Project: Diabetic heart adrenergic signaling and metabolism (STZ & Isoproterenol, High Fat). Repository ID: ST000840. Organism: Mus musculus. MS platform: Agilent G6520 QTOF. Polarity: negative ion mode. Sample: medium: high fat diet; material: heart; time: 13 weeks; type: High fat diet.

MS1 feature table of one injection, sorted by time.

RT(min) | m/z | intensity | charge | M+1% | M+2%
13.77 | 470.236 | 9.1e2 | - | - | -
13.79 | 487.261 | 1.4e3 | - | - | -
13.79 | 161.046 | 1.3e3 | - | - | -
13.80 | 172.993 | 8.9e2 | - | - | -
13.84 | 291.909 | 3.4e3 | - | - | -
13.84 | 363.848 | 1.1e3 | - | - | -
13.84 | 347.873 | 1.0e3 | - | - | -
13.84 | 275.936 | 8.7e2 | - | - | -
13.85 | 227.933 | 4.0e3 | - | - | -
13.85 | 307.883 | 3.4e3 | - | - | -
13.85 | 245.902 | 2.5e3 | - | - | -
13.85 | 436.877 | 1.4e3 | - | - | -
13.85 | 365.842 | 1.3e3 | - | - | -
13.85 | 229.928 | 1.2e3 | - | - | -
13.85 | 283.896 | 1.2e3 | - | - | -
13.85 | 301.865 | 1.0e3 | - | - | -
13.85 | 309.884 | 8.8e2 | - | - | -
13.87 | 243.905 | 4.3e3 | - | - | -
13.87 | 209.966 | 3.1e3 | - | - | -
13.87 | 267.947 | 2.9e3 | - | - | -
13.87 | 205.950 | 1.5e3 | - | - | -
13.87 | 211.960 | 1.1e3 | - | - | -
13.87 | 571.890 | 1.1e3 | - | - | -
13.87 | 418.907 | 8.9e2 | - | - | -
13.89 | 346.970 | 3.4e3 | - | - | -
13.89 | 189.976 | 2.9e3 | - | - | -
13.89 | 473.996 | 2.6e3 | - | - | -
13.89 | 495.977 | 2.0e3 | 1 | 18 | -
13.89 | 251.974 | 1.7e3 | - | - | -
13.89 | 364.942 | 1.3e3 | - | - | -
13.89 | 837.350 | 8.6e2 | - | - | -
13.90 | 511.954 | 2.6e3 | - | - | -
13.90 | 458.019 | 1.5e3 | - | - | -
13.90 | 533.934 | 1.5e3 | - | - | -
13.92 | 547.949 | 2.2e3 | 1 | 19 | -
13.92 | 585.898 | 1.2e3 | - | - | -
13.92 | 450.891 | 8.7e2 | - | - | -
13.92 | 569.928 | 8.4e2 | - | - | -
13.94 | 360.984 | 3.5e3 | - | - | -
13.94 | 525.966 | 3.0e3 | - | - | -
